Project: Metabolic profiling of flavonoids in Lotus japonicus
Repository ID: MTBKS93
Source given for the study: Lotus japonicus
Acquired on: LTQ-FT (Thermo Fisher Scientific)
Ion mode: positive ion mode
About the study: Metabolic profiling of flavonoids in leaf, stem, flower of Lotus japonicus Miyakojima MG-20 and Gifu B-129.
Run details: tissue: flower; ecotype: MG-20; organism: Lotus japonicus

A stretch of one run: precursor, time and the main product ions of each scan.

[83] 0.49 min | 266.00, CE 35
{"data": [[249.11,100]]}

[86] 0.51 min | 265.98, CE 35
{"data": [[249.10,100]]}

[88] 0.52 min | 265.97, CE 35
{"data": [[249.10,100]]}

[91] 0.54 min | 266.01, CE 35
{"data": [[249.01,100]]}

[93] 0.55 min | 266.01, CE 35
{"data": [[248.99,100]]}

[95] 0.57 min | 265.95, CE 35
{"data": [[249.17,100]]}

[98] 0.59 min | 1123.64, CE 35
{"data": [[994.60,6],[995.64,5],[1065.62,100],[1066.57,59],[1067.60,15],[1105.66,22],[1106.62,15],[1107.73,5]]}

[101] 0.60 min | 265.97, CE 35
{"data": [[249.02,100]]}

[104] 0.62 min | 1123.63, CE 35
{"data": [[994.56,7],[995.61,5],[1065.60,100],[1066.62,56],[1067.58,17],[1105.62,25],[1106.66,15],[1107.68,5]]}

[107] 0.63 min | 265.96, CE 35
{"data": [[249.00,100]]}

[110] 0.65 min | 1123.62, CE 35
{"data": [[994.59,6],[995.64,4],[1065.58,100],[1066.62,62],[1067.62,18],[1105.65,24],[1106.68,14],[1107.76,5]]}

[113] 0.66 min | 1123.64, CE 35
{"data": [[994.54,7],[995.53,5],[1065.63,100],[1066.70,58],[1067.68,17],[1105.67,22],[1106.70,15],[1107.70,5]]}

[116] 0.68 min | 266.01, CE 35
{"data": [[249.05,100]]}

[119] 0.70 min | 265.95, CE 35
{"data": [[249.08,100]]}

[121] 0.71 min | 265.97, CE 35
{"data": [[249.01,100]]}

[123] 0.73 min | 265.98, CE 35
{"data": [[249.06,100]]}

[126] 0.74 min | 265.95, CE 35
{"data": [[249.09,100]]}

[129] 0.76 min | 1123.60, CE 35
{"data": [[994.62,8],[1065.64,100],[1066.69,64],[1067.66,16],[1095.65,4],[1105.69,23],[1106.73,16],[1107.78,5]]}

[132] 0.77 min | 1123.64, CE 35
{"data": [[994.59,6],[1065.60,100],[1066.62,66],[1067.64,18],[1105.68,21],[1106.66,15],[1107.66,4]]}

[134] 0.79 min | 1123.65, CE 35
{"data": [[994.58,8],[1065.65,100],[1066.63,59],[1067.73,19],[1105.65,22],[1106.70,14]]}

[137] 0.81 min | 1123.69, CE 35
{"data": [[994.61,7],[995.56,5],[1037.61,4],[1065.61,100],[1066.64,57],[1067.70,19],[1105.67,21],[1106.69,18],[1107.71,6]]}

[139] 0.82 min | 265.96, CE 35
{"data": [[249.07,100]]}

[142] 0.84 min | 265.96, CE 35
{"data": [[249.05,100]]}

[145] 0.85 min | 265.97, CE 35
{"data": [[249.09,100]]}

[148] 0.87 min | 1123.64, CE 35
{"data": [[994.48,5],[1037.60,5],[1065.61,100],[1066.60,62],[1067.74,21],[1105.59,23],[1106.69,17],[1107.67,5]]}

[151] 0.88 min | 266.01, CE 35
{"data": [[249.02,100]]}

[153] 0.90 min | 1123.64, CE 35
{"data": [[994.57,7],[1065.70,100],[1066.65,60],[1067.63,19],[1095.64,4],[1105.65,23],[1106.64,15],[1107.62,4]]}

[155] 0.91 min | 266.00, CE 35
{"data": [[249.02,100]]}

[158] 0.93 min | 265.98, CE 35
{"data": [[249.01,100]]}

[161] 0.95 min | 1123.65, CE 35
{"data": [[994.60,8],[995.59,5],[1037.67,5],[1065.62,100],[1066.60,67],[1067.66,20],[1105.62,26],[1106.62,15],[1107.73,6]]}

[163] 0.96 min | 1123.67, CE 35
{"data": [[994.52,7],[995.57,5],[1037.64,4],[1065.66,100],[1066.65,61],[1067.61,18],[1105.71,24],[1106.70,15],[1107.65,5]]}

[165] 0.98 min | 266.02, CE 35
{"data": [[249.16,100]]}

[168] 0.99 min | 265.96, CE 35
{"data": [[249.09,100]]}

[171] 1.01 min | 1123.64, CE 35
{"data": [[994.58,8],[1065.57,100],[1066.61,59],[1067.64,17],[1105.60,21],[1106.62,15],[1107.66,5]]}

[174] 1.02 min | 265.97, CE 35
{"data": [[249.12,100]]}

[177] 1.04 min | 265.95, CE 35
{"data": [[249.15,100]]}

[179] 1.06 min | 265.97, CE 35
{"data": [[249.11,100]]}

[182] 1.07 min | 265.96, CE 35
{"data": [[249.07,100]]}

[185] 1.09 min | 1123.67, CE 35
{"data": [[994.62,8],[1065.59,100],[1066.61,64],[1067.74,19],[1105.63,25],[1106.67,14],[1107.64,5]]}

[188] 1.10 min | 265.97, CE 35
{"data": [[249.04,100]]}

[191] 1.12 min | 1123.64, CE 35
{"data": [[994.63,7],[995.63,5],[1065.66,100],[1066.67,58],[1067.69,18],[1095.66,5],[1105.65,24],[1106.68,14],[1107.77,5]]}

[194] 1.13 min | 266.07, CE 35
{"data": [[249.03,100]]}

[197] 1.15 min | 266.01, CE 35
{"data": [[249.15,100]]}

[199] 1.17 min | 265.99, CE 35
{"data": [[249.15,100]]}

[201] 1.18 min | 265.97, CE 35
{"data": [[249.08,100]]}

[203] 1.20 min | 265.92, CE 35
{"data": [[249.13,100]]}

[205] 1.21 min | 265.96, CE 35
{"data": [[249.08,100]]}

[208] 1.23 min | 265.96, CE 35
{"data": [[249.14,100]]}

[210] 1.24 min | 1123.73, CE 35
{"data": [[994.61,6],[1037.62,4],[1065.62,100],[1066.60,58],[1067.61,20],[1105.64,24],[1106.65,15],[1107.78,6]]}

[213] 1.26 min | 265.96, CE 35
{"data": [[249.03,100]]}

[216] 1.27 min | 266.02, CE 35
{"data": [[249.04,100]]}
